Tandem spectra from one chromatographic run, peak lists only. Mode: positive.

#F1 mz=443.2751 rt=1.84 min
mid, 4-15%: [159.1208; 200.1030]
high, 15-50%: [114.0916; 199.0965; 443.2743]
top, >50%: [158.1176]

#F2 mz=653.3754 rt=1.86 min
mid, 4-15%: [155.0701; 159.1213; 173.0815; 193.0971; 409.1980]
high, 15-50%: [114.0916; 175.0865; 653.3755]
top, >50%: [158.1176]

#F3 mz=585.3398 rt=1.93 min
mid, 4-15%: [123.0920; 149.0709; 159.1210; 220.0798; 245.1854; 342.1629]
high, 15-50%: [114.0916; 193.0972; 219.0763; 341.1607; 585.3391]
top, >50%: [158.1176]

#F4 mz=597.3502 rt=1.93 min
mid, 4-15%: [159.1212; 175.0508; 245.1861; 277.1187; 353.1706]
high, 15-50%: [114.0917; 219.0764; 237.0868; 597.3501]
top, >50%: [158.1177]

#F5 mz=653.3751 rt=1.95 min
mid, 4-15%: [155.0704; 159.1211; 173.0811; 193.0961; 409.1978]
high, 15-50%: [114.0916; 175.0866; 653.3748]
top, >50%: [158.1176]

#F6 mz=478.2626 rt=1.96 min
mid, 4-15%: [114.0931; 155.0721; 158.1196; 257.0742; 433.2109]
high, 15-50%: [258.1030]
top, >50%: [257.0994]

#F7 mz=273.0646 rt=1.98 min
mid, 4-15%: [100.9914; 137.0139; 142.1245; 145.0173; 155.0724; 164.0311; 170.1540; 188.0797; 214.0585; 217.1070; 231.0852; 255.0541; 257.0684]
high, 15-50%: [87.0446; 114.0916; 119.0018; 126.0916; 158.1176; 181.0384]
top, >50%: [163.0277; 273.0644]

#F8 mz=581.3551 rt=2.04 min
mid, 4-15%: [159.1212; 175.0502; 193.0609; 193.0971; 219.0759; 238.0902; 245.1858; 319.1651; 337.1756]
high, 15-50%: [114.0916; 581.3547]
top, >50%: [158.1175; 237.0868]

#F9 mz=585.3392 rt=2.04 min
mid, 4-15%: [123.0918; 149.0710; 159.1209; 245.1861; 321.1385; 342.1638]
high, 15-50%: [114.0916; 193.0971; 219.0764; 341.1606; 585.3387]
top, >50%: [158.1175]

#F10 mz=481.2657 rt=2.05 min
mid, 4-15%: [159.1209; 238.0900; 245.1852]
high, 15-50%: [114.0916; 193.0971; 481.2660]
top, >50%: [158.1175; 237.0868]

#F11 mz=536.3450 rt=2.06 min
mid, 4-15%: [159.1210; 220.0796; 245.1858; 293.1693]
high, 15-50%: [114.0916; 292.1653; 536.3442]
top, >50%: [158.1176; 219.0763]

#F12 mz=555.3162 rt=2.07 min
mid, 4-15%: [145.0737; 189.0636]
high, 15-50%: [290.1550]
top, >50%: [289.1519]

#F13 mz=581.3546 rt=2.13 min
mid, 4-15%: [159.1210; 175.0502; 193.0608; 193.0974; 219.0764; 238.0905; 245.1856; 319.1648; 337.1753]
high, 15-50%: [114.0916; 581.3544]
top, >50%: [158.1175; 237.0868]

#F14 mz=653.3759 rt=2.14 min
mid, 4-15%: [155.0703; 159.1212; 193.1001; 409.1978]
high, 15-50%: [114.0917; 175.0891; 653.3753]
top, >50%: [158.1176]

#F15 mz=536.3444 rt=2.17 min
mid, 4-15%: [159.1211; 220.0795; 245.1854; 293.1688]
high, 15-50%: [114.0916; 292.1653; 536.3441]
top, >50%: [158.1176; 219.0764]

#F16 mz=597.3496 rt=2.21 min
mid, 4-15%: [159.1212; 193.0608; 245.1860; 277.1181; 354.1734]
high, 15-50%: [114.0916; 219.0763; 237.0868; 353.1702; 597.3494]
top, >50%: [158.1175]

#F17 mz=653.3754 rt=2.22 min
mid, 4-15%: [155.0701; 159.1212; 173.0810; 193.0973; 409.1965]
high, 15-50%: [114.0916; 175.0865; 653.3753]
top, >50%: [158.1176]

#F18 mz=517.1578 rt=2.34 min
mid, 4-15%: [320.0735]
high, 15-50%: [302.0626; 319.0699]
top, >50%: [301.0593]

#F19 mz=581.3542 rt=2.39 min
mid, 4-15%: [159.1212; 175.0502; 193.0609; 193.0971; 219.0765; 238.0900; 245.1855; 301.0592; 319.1649; 337.1758]
high, 15-50%: [114.0916; 581.3546]
top, >50%: [158.1176; 237.0869]

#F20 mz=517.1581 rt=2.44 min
mid, 4-15%: [320.0729]
high, 15-50%: [302.0626; 319.0698]
top, >50%: [301.0592]

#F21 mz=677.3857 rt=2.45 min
mid, 4-15%: [159.1211; 173.0808; 217.1069; 433.2065]
high, 15-50%: [114.0916; 155.0702; 677.3848]
top, >50%: [158.1175]

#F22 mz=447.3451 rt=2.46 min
mid, 4-15%: [89.0602; 103.0758; 114.0916; 123.0934; 133.0876; 149.0709; 158.1174; 167.1186; 193.0974; 273.0643; 301.0268]
high, 15-50%: [319.0698]
top, >50%: [301.0591]

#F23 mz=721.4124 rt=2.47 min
mid, 4-15%: [159.1210; 173.0808; 217.1068]
high, 15-50%: [114.0916; 155.0702; 721.4112]
top, >50%: [158.1175]

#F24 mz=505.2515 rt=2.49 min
mid, 4-15%: [114.0916; 145.0736; 155.0702; 240.0921; 290.1554; 309.0409]
high, 15-50%: [158.1175; 289.1520]
top, >50%: [239.0888]

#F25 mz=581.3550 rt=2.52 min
mid, 4-15%: [159.1211; 175.0502; 193.0608; 193.0970; 219.0763; 238.0901; 245.1858; 319.1653; 337.1754]
high, 15-50%: [114.0916; 581.3546]
top, >50%: [158.1176; 237.0869]

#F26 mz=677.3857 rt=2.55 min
mid, 4-15%: [159.1210; 173.0809; 433.2060]
high, 15-50%: [114.0916; 155.0703; 677.3852]
top, >50%: [158.1176]

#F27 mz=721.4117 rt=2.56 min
mid, 4-15%: [111.0443; 159.1210; 173.0809; 217.1070]
high, 15-50%: [114.0916; 155.0703; 721.4113]
top, >50%: [158.1176]

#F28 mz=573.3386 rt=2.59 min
mid, 4-15%: [113.0601; 159.1209; 329.1594]
high, 15-50%: [114.0916; 155.0702; 573.3389]
top, >50%: [158.1176]

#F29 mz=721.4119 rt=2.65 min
mid, 4-15%: [111.0443; 159.1211; 173.0810; 217.1070; 477.2333]
high, 15-50%: [114.0916; 155.0703; 721.4113]
top, >50%: [158.1176]

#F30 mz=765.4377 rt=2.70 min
mid, 4-15%: [111.0444; 159.1210; 173.0808; 217.1065]
high, 15-50%: [114.0916; 155.0702; 765.4357]
top, >50%: [158.1175]

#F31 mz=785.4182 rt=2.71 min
mid, 4-15%: [155.0702; 159.1210; 173.0810; 217.1068; 325.1391]
high, 15-50%: [114.0916; 219.0763; 785.4171]
top, >50%: [158.1175]

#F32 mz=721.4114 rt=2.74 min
mid, 4-15%: [159.1211; 173.0810; 217.1068; 267.0535]
high, 15-50%: [114.0916; 155.0702; 721.4108]
top, >50%: [158.1176]

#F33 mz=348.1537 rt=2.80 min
low, <4%: [89.0603; 111.0443; 123.0916; 155.0701; 157.0836; 158.1176; 189.0831; 214.0587; 331.1260]
mid, 4-15%: [114.0917; 173.0811; 175.0451; 217.1069; 233.0723; 333.1542]
high, 15-50%: [188.0794; 232.0691]
top, >50%: [348.1537]

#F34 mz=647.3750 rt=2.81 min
mid, 4-15%: [111.0443; 159.1210; 187.0963; 191.0229; 403.1960]
high, 15-50%: [114.0916; 155.0702; 647.3746]
top, >50%: [158.1175]

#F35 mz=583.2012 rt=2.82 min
high, 15-50%: [304.0980]
top, >50%: [303.0948]

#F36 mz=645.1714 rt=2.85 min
mid, 4-15%: [114.0917; 119.0018; 145.0171; 158.1176; 192.0261]
high, 15-50%: [181.0383; 209.0332; 366.0688; 383.0759]
top, >50%: [163.0277; 191.0227; 365.0655]

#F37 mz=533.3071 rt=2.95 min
mid, 4-15%: [87.0446; 104.0790; 149.0710; 175.0860; 177.1121; 194.1005; 385.2431]
high, 15-50%: [133.0860; 147.1015; 533.3078]
top, >50%: [89.0602; 103.0758; 193.0972]

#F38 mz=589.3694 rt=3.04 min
mid, 4-15%: [129.0911; 159.1211; 345.1906]
high, 15-50%: [114.0916; 155.0703; 589.3694]
top, >50%: [158.1176]

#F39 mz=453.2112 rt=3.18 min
low, <4%: [89.0610; 103.0757; 145.0739; 155.0702; 173.0813; 217.1068; 294.1399; 305.1476; 319.1163; 332.1290; 337.0889; 435.2188]
mid, 4-15%: [114.0915; 158.1175; 331.1261; 338.1300]
high, 15-50%: [293.1371; 337.1267]
top, >50%: [453.2113]

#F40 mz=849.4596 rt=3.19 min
mid, 4-15%: [111.0443; 159.1211; 173.0809; 217.1070]
high, 15-50%: [114.0916; 155.0703; 849.4588]
top, >50%: [158.1176]

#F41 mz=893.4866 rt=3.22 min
mid, 4-15%: [111.0443; 159.1210; 173.0808; 217.1068]
high, 15-50%: [114.0916; 155.0702; 893.4847]
top, >50%: [158.1175]

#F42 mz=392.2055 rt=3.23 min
mid, 4-15%: [83.0496; 89.0602; 111.0443; 114.0916; 129.0548; 156.0736; 167.0338; 261.1330]
high, 15-50%: [150.0266; 173.0808; 217.1069; 320.1194]
top, >50%: [149.0233; 155.0702; 319.1163; 392.2054]

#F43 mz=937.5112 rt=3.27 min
mid, 4-15%: [111.0443; 159.1209; 173.0808; 217.1069; 937.5109]
high, 15-50%: [114.0916; 155.0702]
top, >50%: [158.1175]

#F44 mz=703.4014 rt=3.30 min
mid, 4-15%: [159.1211; 459.2222]
high, 15-50%: [114.0916; 155.0702; 703.4011]
top, >50%: [158.1175]

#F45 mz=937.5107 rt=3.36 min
mid, 4-15%: [111.0443; 159.1211; 173.0809; 217.1070; 937.5110]
high, 15-50%: [114.0916; 155.0703]
top, >50%: [158.1176]

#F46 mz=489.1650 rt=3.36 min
mid, 4-15%: [89.0602; 103.0757; 111.0443; 114.0916; 149.0709; 155.0702; 173.0810; 181.0382; 207.0542; 252.0835; 255.0537; 274.0677; 291.0751; 317.0904; 362.1199]
high, 15-50%: [158.1176; 163.0277; 273.0643; 361.1168]
top, >50%: [251.0801; 489.1647]

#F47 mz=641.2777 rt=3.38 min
low, <4%: [114.0928; 293.1384; 333.0622; 337.1270; 345.1525; 493.2149; 494.2167; 521.2126]
mid, 4-15%: [520.1977]
high, 15-50%: [519.1948]
top, >50%: [641.2791]

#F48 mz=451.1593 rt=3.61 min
low, <4%: [83.0497; 89.0602; 111.0443; 115.0949; 129.0548; 133.0857; 147.1015; 156.0736; 158.1175; 175.0503; 177.1267; 193.0971; 229.1544; 237.0869; 247.1648; 249.1479; 261.1331; 405.2730; 407.1689; 434.2098]
mid, 4-15%: [103.0757; 173.0808; 217.1069; 219.0762; 433.2067]
high, 15-50%: [114.0916; 155.0701]
top, >50%: [451.1586]

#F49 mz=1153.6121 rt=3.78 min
mid, 4-15%: [111.0443; 159.1210; 173.0808; 217.1069; 1153.6105]
high, 15-50%: [114.0916; 155.0703]
top, >50%: [158.1175]

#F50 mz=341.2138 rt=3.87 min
mid, 4-15%: [87.0446; 90.0636; 104.0790; 149.0709; 177.1122; 270.1211]
high, 15-50%: [133.0860; 147.1015]
top, >50%: [89.0602; 103.0757]

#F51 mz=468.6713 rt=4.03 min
mid, 4-15%: [103.0757; 156.0737; 173.9974; 179.0001; 189.0461; 244.0394; 244.0666; 252.0926; 261.1333; 332.0549; 333.0622; 346.0708; 433.2067]
high, 15-50%: [83.0497; 147.0652; 173.0809; 217.1069; 219.0763; 266.0445; 289.0352; 306.0393; 377.0847]
top, >50%: [101.0601; 111.0444; 129.0547; 155.0702; 288.0288; 376.0815]

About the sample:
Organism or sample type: Homo sapiens
Mass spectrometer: Q Exactive
Study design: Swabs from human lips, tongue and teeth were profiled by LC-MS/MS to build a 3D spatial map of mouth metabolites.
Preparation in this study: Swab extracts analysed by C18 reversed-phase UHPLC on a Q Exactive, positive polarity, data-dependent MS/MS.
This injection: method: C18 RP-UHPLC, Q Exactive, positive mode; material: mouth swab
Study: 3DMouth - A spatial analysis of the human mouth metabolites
